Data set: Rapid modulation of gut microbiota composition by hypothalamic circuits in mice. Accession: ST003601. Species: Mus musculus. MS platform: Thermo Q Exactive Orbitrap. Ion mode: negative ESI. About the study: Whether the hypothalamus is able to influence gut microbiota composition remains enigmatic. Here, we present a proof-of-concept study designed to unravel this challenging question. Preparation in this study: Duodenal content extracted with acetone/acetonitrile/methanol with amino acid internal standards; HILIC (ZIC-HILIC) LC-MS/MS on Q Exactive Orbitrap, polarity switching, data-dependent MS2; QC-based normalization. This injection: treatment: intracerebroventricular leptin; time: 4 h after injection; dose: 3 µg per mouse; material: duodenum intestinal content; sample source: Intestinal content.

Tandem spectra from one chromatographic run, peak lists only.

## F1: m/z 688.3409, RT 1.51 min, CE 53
-----
96.961;100%
79.958;91%
402.042;62%
169.958;54%
375.794;49%
234.018;46%
91.991;46%
442.369;46%
412.216;44%
438.993;43%
507.512;42%
274.890;42%
132.941;40%
50.016;31%
-----

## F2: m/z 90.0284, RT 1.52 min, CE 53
-----
90.029;100%
72.017;2%
88.013;2%
77.894;1%
63.973;1%
-----

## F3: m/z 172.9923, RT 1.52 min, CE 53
-----
93.036;100%
172.993;12%
79.958;11%
-----

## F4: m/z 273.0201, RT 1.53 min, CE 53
-----
68.996;100%
89.025;36%
112.987;24%
182.990;4%
-----

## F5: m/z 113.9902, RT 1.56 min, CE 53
-----
68.996;100%
69.999;80%
91.990;79%
99.498;22%
91.210;21%
70.526;21%
-----

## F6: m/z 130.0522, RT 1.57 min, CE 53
-----
88.041;100%
130.052;9%
58.030;7%
-----

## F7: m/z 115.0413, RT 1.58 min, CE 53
-----
115.042;100%
70.683;59%
56.352;56%
57.920;55%
64.622;53%
62.702;51%
-----

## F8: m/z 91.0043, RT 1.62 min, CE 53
-----
86.673;100%
-----

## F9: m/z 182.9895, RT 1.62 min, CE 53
-----
68.996;100%
112.987;25%
-----

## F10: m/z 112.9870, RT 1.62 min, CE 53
-----
68.996;100%
-----

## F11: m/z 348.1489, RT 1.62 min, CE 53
-----
79.958;100%
124.009;49%
348.150;11%
80.966;4%
-----

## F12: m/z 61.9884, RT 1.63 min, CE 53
-----
61.988;100%
-----

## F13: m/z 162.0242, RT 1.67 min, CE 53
-----
91.989;100%
50.477;31%
111.882;29%
130.755;29%
136.751;28%
66.449;28%
54.510;25%
-----

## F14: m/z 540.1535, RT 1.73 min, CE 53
-----
121.031;100%
119.052;60%
241.088;38%
93.035;37%
79.958;34%
321.045;25%
135.047;10%
91.056;8%
65.040;8%
67.019;5%
-----

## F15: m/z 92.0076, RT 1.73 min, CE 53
-----
50.917;100%
64.407;89%
-----

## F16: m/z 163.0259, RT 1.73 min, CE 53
-----
91.990;100%
91.995;62%
87.075;56%
51.018;47%
-----

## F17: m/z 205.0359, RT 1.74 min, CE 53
-----
91.991;100%
79.958;36%
71.014;33%
72.993;31%
-----

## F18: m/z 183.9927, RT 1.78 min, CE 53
-----
68.996;100%
69.999;53%
113.991;21%
112.987;11%
91.990;11%
163.917;5%
139.060;5%
129.122;4%
109.940;4%
-----

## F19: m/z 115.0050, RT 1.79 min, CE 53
-----
71.014;100%
115.005;14%
-----

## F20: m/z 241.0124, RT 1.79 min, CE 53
-----
197.131;100%
117.926;51%
67.000;50%
56.041;39%
-----

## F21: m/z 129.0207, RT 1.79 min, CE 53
-----
91.989;100%
84.944;97%
82.736;32%
73.318;28%
71.865;28%
85.030;27%
51.485;26%
57.195;24%
-----

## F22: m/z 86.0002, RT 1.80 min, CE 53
-----
86.000;100%
77.542;9%
51.323;6%
-----

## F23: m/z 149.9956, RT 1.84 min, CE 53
-----
149.996;100%
106.006;35%
117.282;30%
104.555;27%
86.738;27%
113.554;26%
51.852;22%
-----

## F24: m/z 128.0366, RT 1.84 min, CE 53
-----
128.037;100%
112.593;23%
74.258;20%
97.990;18%
79.241;16%
52.728;15%
-----

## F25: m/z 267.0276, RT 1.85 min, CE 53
-----
153.021;100%
69.035;82%
221.335;78%
144.780;65%
154.490;64%
153.432;64%
160.223;63%
99.730;62%
100.913;62%
57.638;60%
59.725;52%
-----

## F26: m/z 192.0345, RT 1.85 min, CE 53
-----
114.057;100%
104.961;85%
75.896;74%
60.060;59%
-----

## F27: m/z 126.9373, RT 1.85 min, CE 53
-----
82.947;100%
91.990;39%
57.034;18%
60.067;18%
-----

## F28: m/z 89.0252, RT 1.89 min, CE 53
-----
89.025;100%
71.014;3%
87.010;2%
67.064;1%
-----

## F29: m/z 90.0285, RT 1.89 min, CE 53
-----
90.029;100%
79.561;5%
50.825;5%
53.716;5%
60.579;5%
50.921;5%
52.590;4%
-----

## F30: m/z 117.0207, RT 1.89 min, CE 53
-----
74.033;100%
73.030;35%
100.013;11%
-----

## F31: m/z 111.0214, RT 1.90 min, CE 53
-----
111.021;100%
91.992;4%
67.030;2%
68.014;2%
79.958;2%
84.022;1%
-----

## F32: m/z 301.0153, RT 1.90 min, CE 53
-----
73.030;100%
117.021;54%
68.996;17%
99.010;8%
-----

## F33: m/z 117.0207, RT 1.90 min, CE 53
-----
73.030;100%
75.034;89%
101.014;13%
74.033;6%
99.010;5%
-----

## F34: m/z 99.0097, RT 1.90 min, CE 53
-----
99.010;100%
55.019;23%
91.993;20%
91.988;19%
71.014;14%
57.976;13%
54.993;10%
-----

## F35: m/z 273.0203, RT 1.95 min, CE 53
-----
68.996;100%
89.025;29%
112.987;14%
91.989;7%
91.994;4%
-----

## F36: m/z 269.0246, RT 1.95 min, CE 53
-----
91.993;100%
61.989;72%
83.015;63%
85.030;53%
69.035;47%
214.999;40%
147.904;36%
154.947;33%
-----

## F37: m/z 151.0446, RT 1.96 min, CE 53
-----
79.958;100%
91.990;20%
151.046;17%
87.871;6%
97.063;6%
53.018;5%
-----

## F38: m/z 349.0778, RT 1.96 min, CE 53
-----
73.030;100%
117.021;61%
91.989;25%
91.994;23%
-----

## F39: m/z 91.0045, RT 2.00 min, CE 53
-----
89.115;100%
88.013;90%
56.030;85%
-----

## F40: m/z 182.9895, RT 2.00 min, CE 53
-----
68.996;100%
112.987;26%
-----
